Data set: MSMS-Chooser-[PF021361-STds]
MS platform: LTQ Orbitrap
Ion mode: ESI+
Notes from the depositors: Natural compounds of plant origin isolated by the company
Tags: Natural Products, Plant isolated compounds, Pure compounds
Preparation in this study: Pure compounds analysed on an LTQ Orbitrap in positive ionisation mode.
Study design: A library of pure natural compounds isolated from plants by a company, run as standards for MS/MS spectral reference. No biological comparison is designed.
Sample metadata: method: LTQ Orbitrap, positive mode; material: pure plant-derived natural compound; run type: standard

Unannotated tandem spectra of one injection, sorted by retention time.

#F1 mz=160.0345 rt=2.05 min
strong (>30%): 81.0174 116.0051
medium (5-30%): 79.0216 80.0209 80.0249 82.0206 106.9998 117.0028 118.0014 125.0104
weak (<5%): 86.0038 95.0090 126.0085 127.0070

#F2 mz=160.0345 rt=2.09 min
strong (>30%): 116.0051
medium (5-30%): 79.0216 80.0208 80.0250 81.0174 82.0206 86.0038 106.9999 117.0027 118.0011 125.0104
weak (<5%): 95.0092

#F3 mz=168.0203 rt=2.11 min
strong (>30%): 62.9905 78.0138 79.0216 108.0165 138.0180 150.9508
medium (5-30%): 61.0113 62.0192 80.0097 114.9859 123.9914 124.9913 131.0069 134.9195 134.9560 144.9879 145.9861 152.9664
weak (<5%): 64.9864 71.9296 72.9375 84.9600 89.9398 90.9482 125.9889 152.9299 153.9927 155.9543

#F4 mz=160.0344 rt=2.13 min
strong (>30%): 116.0051
medium (5-30%): 79.0216 80.0209 80.0250 81.0174 82.0207 106.9999 117.0028 118.0012 125.0104
weak (<5%): 86.0038 95.0090 126.0080

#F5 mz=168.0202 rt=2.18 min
strong (>30%): 62.9905 78.0138 79.0216 108.0164 150.9508
medium (5-30%): 61.0112 62.0190 80.0095 114.9855 123.9915 124.9915 133.9968 134.9196 134.9560 138.0178 144.9881 145.9854 152.9299 152.9664
weak (<5%): 72.9376 81.0174 90.9479 131.0074 136.9516 151.9518 152.9472 153.9923 155.9539

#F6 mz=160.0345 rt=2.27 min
strong (>30%): 116.0051
medium (5-30%): 79.0217 80.0250 81.0174 82.0207 86.0039 95.0091 106.9999 117.0027 118.0015 125.0105
weak (<5%): 80.0209 97.9944 126.0083

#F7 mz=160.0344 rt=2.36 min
strong (>30%): 116.0050
medium (5-30%): 79.0216 80.0249 81.0174 82.0206 86.0038 106.9998 117.0027 118.0014 125.0103
weak (<5%): 80.0208 95.0089 126.0083

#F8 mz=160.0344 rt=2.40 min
strong (>30%): 116.0050
medium (5-30%): 79.0216 80.0249 81.0173 82.0206 86.0037 106.9998 117.0027 118.0014 125.0103
weak (<5%): 80.0208 95.0090 97.9942

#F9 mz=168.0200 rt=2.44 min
strong (>30%): 62.9905 78.0138 79.0215 108.0163 123.9914 138.0181 150.9507
medium (5-30%): 61.0113 62.0191 80.0096 84.9599 114.9858 116.0049 124.9912 131.0072 133.9965 134.9194 134.9559 144.9881 145.9858 152.9301 152.9546 152.9664
weak (<5%): 81.0174 92.0054 126.9715 136.9529 153.9921

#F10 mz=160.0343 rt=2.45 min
strong (>30%): 116.0050
medium (5-30%): 79.0216 80.0249 81.0173 82.0206 86.0038 95.0089 106.9998 117.0027 125.0103
weak (<5%): 80.0208 107.9976 118.0013 126.0083

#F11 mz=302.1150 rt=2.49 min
strong (>30%): 62.0191 223.9431
medium (5-30%): 55.9350 61.0113 71.9298 72.9376 90.9479 151.9584 161.9430 179.9536 241.9537
weak (<5%): 89.9400 105.9172 118.9242 133.9479 134.9195 134.9560 136.9354 152.9300 165.9383 178.9450 196.9565 224.9449

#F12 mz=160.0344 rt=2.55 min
strong (>30%): 116.0051
medium (5-30%): 79.0216 80.0250 81.0174 82.0207 86.0039 95.0090 106.9999 117.0028 125.0104
weak (<5%): 80.0209 97.9944 118.0014 126.0082

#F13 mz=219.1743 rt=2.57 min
strong (>30%): 134.9559 150.9508 152.9666 159.0065 196.9565
medium (5-30%): 61.0113 168.9615 178.9456 200.9995 219.1743
weak (<5%): 79.0218 85.8760 90.9482 98.9429 133.9588 153.0596 157.0110 192.9625

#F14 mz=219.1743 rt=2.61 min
strong (>30%): 150.9507 152.9663 159.0062 196.9560
medium (5-30%): 61.0112 134.9559 168.9615 178.9459 200.9995 219.1738
weak (<5%): 61.9702 72.9374 79.0215 90.9479 133.9593 192.9615 203.1431

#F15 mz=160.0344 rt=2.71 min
strong (>30%): 116.0051
medium (5-30%): 79.0216 80.0250 81.0174 82.0207 86.0038 106.9998 117.0027 125.0104
weak (<5%): 95.0090 97.9942 118.0011 126.0080

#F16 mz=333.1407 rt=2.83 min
strong (>30%): 249.0830 333.1408
medium (5-30%): 232.0559 233.0573 234.0597 246.0630 247.0757 248.0805 315.1306
weak (<5%): 71.8851 92.8906 204.0500 217.0677 218.0695 219.0725 230.0407 230.0652 231.0514 245.0620 257.0882 261.0828 283.1039 313.1276

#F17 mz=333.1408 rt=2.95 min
strong (>30%): 333.1404
medium (5-30%): 219.0740 232.0559 233.0568 234.0605 246.0667 247.0705 248.0806 249.0825 315.1299
weak (<5%): 50.9076 52.9945 171.9029 204.9463 210.1029

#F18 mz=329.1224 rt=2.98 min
strong (>30%): 216.0650 227.0571 231.0518 244.0600 246.0754 329.1209
medium (5-30%): 98.9847 115.8881 143.0844 199.0627 201.0418 217.0681 228.0612 245.0648 252.1011 254.0805 280.0960 312.1222
weak (<5%): 159.8314

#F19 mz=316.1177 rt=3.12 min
strong (>30%): 230.0445 316.1173
medium (5-30%): 69.0703 298.1060

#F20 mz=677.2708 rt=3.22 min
strong (>30%): 246.0755 330.1333 348.1442
medium (5-30%): 153.9900 187.8397 216.0652 227.0575 231.0526 244.0598 258.0763 312.1221 319.9475 531.5817 677.2700
weak (<5%): 72.9486 323.8951

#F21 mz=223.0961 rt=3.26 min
strong (>30%): 62.0191 149.0232 177.0544
medium (5-30%): 61.0115 71.9298 72.9377 84.9601 90.9479 151.9574 152.9510 154.9470 155.9746 156.9824 172.9576 177.9564 179.9543 180.9840 196.9562 199.9549 200.9722
weak (<5%): 79.0214 110.9730 111.1176 124.9356 132.1625 154.9671

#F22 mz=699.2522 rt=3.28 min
strong (>30%): 699.2496
medium (5-30%): 155.9730 168.9736 252.0271 253.0319 267.0497 352.1162 588.7333

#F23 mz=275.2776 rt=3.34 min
strong (>30%): 275.2773
medium (5-30%): 62.0192 62.0224 71.0857 88.0758 106.0857 136.9573 151.9591 195.9487 196.0285 196.9502 197.9438 213.9594 215.9550 231.8354 252.9114

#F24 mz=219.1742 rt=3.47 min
strong (>30%): 134.9557 150.9508 152.9664 159.0063 168.9615 178.9457 196.9562
medium (5-30%): 61.0112 79.0217 133.9593 192.9612 200.9989 219.1734
weak (<5%): 88.0209 111.9382 157.0104 195.9584

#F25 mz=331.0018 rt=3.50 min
strong (>30%): 98.9842 231.0522 232.0555 244.0596 246.0757 247.0788
medium (5-30%): 176.9888 201.0426 216.0649 217.0692 227.0567 231.0735 245.0642 252.1012 252.9968 254.0807 255.0838 258.0750 280.0949 312.1217 313.1242
weak (<5%): 67.0544 243.0539

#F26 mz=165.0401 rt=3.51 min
strong (>30%): 62.0190 79.0215 101.0419 114.9860 123.9912 144.9875
medium (5-30%): 55.0549 61.0112 84.9599 105.9805 134.9197 150.9505 152.9297 165.0407
weak (<5%): 61.0084 67.0548 87.8817 115.9812 122.9939

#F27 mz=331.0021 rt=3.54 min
strong (>30%): 98.9842 231.0522 232.0547 244.0589 246.0754 247.0796 312.1231
medium (5-30%): 67.0546 92.0052 106.1056 147.0544 201.0422 216.0648 217.0687 227.0574 245.0633 252.9976 254.0804 258.0751 265.0741 280.0966 281.0992 313.1253
weak (<5%): 57.0711 60.9674 87.0393 206.2168

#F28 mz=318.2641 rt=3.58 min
strong (>30%): 84.9600 162.9733 180.9838 240.9871
medium (5-30%): 102.9703 198.9943
weak (<5%): 73.0290 318.2632

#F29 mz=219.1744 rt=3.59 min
strong (>30%): 134.9557 150.9509 152.9665 159.0063 196.9561
medium (5-30%): 61.0111 79.0214 168.9615 178.9450 200.9985 219.1733
weak (<5%): 133.9594 157.0105 192.9618 203.1420

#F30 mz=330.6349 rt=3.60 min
strong (>30%): 231.0522 244.0602 246.0758 312.1223
medium (5-30%): 67.0547 201.0412 216.0648 227.0583 232.0557 245.0631 246.0505 247.0791 252.1030 254.0811 258.0754 280.0956 313.1263
weak (<5%): 98.9843 173.9039 188.0717 200.0698 202.0488 216.0291 217.0680 228.0638 229.0374 243.0524 255.0831

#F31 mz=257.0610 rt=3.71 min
strong (>30%): 134.9558 150.9509 152.9665 168.9612 178.9456 196.9563
medium (5-30%): 61.0112 79.0217
weak (<5%): 106.0568 151.9644 162.9801 167.9933 197.9571 227.0587 257.0600

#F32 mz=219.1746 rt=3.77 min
strong (>30%): 134.9559 150.9508 152.9666 159.0064 168.9611 178.9456 196.9562
medium (5-30%): 61.0113 79.0214 92.0057 133.9588 192.9623 195.9599 200.9985 219.1744
weak (<5%): 56.9319 72.9375 153.0755 185.8153

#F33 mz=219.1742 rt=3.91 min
strong (>30%): 134.9558 150.9508 152.9664 159.0063 178.9455 196.9564
medium (5-30%): 61.0113 79.0217 133.9589 168.9613 200.9988 219.1739
weak (<5%): 55.9717 72.9376 95.0847 192.9615 195.9600

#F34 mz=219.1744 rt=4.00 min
strong (>30%): 134.9560 150.9508 152.9663 159.0063 168.9616 178.9455 196.9564
medium (5-30%): 61.0112 79.0216 92.0117 133.9586 200.9993 219.1739
weak (<5%): 177.9485 192.9643

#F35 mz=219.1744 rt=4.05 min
strong (>30%): 134.9559 150.9507 152.9665 159.0063 168.9607 178.9460 196.9563
medium (5-30%): 61.0112 79.0215 133.9586 195.9590 200.9989 219.1741
weak (<5%): 61.9808 72.9375 117.0513 128.0492 203.1423

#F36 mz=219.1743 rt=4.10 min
strong (>30%): 134.9557 150.9508 152.9664 159.0066 168.9611 178.9460 196.9562
medium (5-30%): 61.0112 79.0215 90.9476 133.9586 151.9704 192.9632 200.9988 219.1745
weak (<5%): 50.9760 52.0597 72.9375 106.1368 152.8250

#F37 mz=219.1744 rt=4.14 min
strong (>30%): 134.9558 150.9509 152.9666 159.0063 168.9614 178.9455 196.9561
medium (5-30%): 61.0112 79.0214 89.9400 90.9479 92.0050 133.9591 192.9606 195.9593 200.9989 219.1739
weak (<5%): 57.9755 64.0381

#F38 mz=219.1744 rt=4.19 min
strong (>30%): 134.9558 150.9507 152.9664 159.0063 168.9610 178.9455 196.9560
medium (5-30%): 61.0112 79.0216 90.9478 129.9723 133.9591 151.9699 159.9267 200.9991 219.1738
weak (<5%): 77.0171 77.9743 110.9043 118.0204 144.1785

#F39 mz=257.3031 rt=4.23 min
strong (>30%): 134.9557 150.9507 152.9665 168.9613 178.9455 196.9561
medium (5-30%): 61.0112 101.9496 197.9591 197.9743 215.9841 257.3020
weak (<5%): 72.9375 79.0216 90.9478 151.9524 179.9464

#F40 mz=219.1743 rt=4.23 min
strong (>30%): 134.9559 150.9507 152.9664 159.0064 168.9612 178.9456 196.9562 219.1741
medium (5-30%): 61.0112 72.9375 79.0214 90.9481 92.0054 92.0935 133.9585 151.9700 168.9826 177.9498 192.9620 195.9606 200.9994
weak (<5%): 83.0177 151.8937

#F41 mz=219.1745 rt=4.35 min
strong (>30%): 134.9560 150.9507 152.9665 159.0062 168.9612 178.9458 196.9563 219.1734
medium (5-30%): 61.0112 76.0987 79.0215 121.1166 133.9588 195.9596
weak (<5%): 83.0557

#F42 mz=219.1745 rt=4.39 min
strong (>30%): 134.9559 150.9510 152.9664 159.0063 168.9614 178.9459 196.9563
medium (5-30%): 61.0112 79.0217 133.9592 192.9610 195.9585 200.9985 219.1743
weak (<5%): 77.9996 92.0107 109.9404 151.1452

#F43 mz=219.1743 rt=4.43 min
strong (>30%): 134.9557 150.9509 152.9664 159.0064 168.9615 178.9459 196.9561
medium (5-30%): 61.0113 79.0216 125.9606 133.9591 151.9693 200.9987 204.1876 219.1743
weak (<5%): 55.9349 87.1176 163.1105 203.1433

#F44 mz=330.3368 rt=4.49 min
strong (>30%): 231.0525 244.0606 246.0754 312.1225
medium (5-30%): 216.0652 232.0556 258.0765 270.7089 280.0959 330.3358

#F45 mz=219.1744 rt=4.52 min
strong (>30%): 134.9560 150.9507 152.9665 159.0064 168.9614 178.9458 196.9562
medium (5-30%): 61.0112 79.0216 104.0742 133.9593 151.9708 192.9614 195.9583 200.9992 219.1737
weak (<5%): 90.9477 173.0374

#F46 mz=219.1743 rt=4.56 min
strong (>30%): 134.9559 150.9508 152.9666 159.0064 168.9615 178.9453 196.9561
medium (5-30%): 61.0112 72.9374 79.0214 133.9589 151.9694 192.9610 195.9590 196.0676 200.9992 219.1741

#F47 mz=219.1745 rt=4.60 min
strong (>30%): 134.9559 150.9508 152.9666 159.0065 168.9613 178.9455 196.9561 219.1740
medium (5-30%): 61.0112 79.0214 90.9479 92.0112 125.9601 133.9588 168.0367 195.9584 200.9991
weak (<5%): 82.0211 193.9753

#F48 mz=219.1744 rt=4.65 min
strong (>30%): 134.9558 150.9509 152.9665 159.0064 168.9613 178.9454 196.9561 219.1740
medium (5-30%): 61.0113 79.0216 102.0215 133.9590 179.2213 192.9610 195.9598 200.9976
weak (<5%): 56.9082

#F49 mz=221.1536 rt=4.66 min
strong (>30%): 152.9512 154.9673 170.9614 198.9564
medium (5-30%): 61.0112 62.0191 62.0233 73.8908 79.0216 111.0803 122.9405 134.9558 150.9509 151.9522 153.9811 156.9464 161.0022 161.0958 172.9765 173.0756 179.9466 196.9562 197.9580 197.9746 205.9839 210.0103

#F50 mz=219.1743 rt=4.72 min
strong (>30%): 134.9559 150.9507 152.9664 159.0064 168.9610 178.9458 196.9563 219.1734
medium (5-30%): 61.0112 79.0216 89.9458 90.9476 133.9586 149.9536 155.9794 195.9595 200.9990

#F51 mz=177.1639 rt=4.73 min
strong (>30%): 116.0050
medium (5-30%): 86.0040 106.9997 117.0027 125.0103 137.0017 146.0068
weak (<5%): 95.0089 126.0086 147.0047
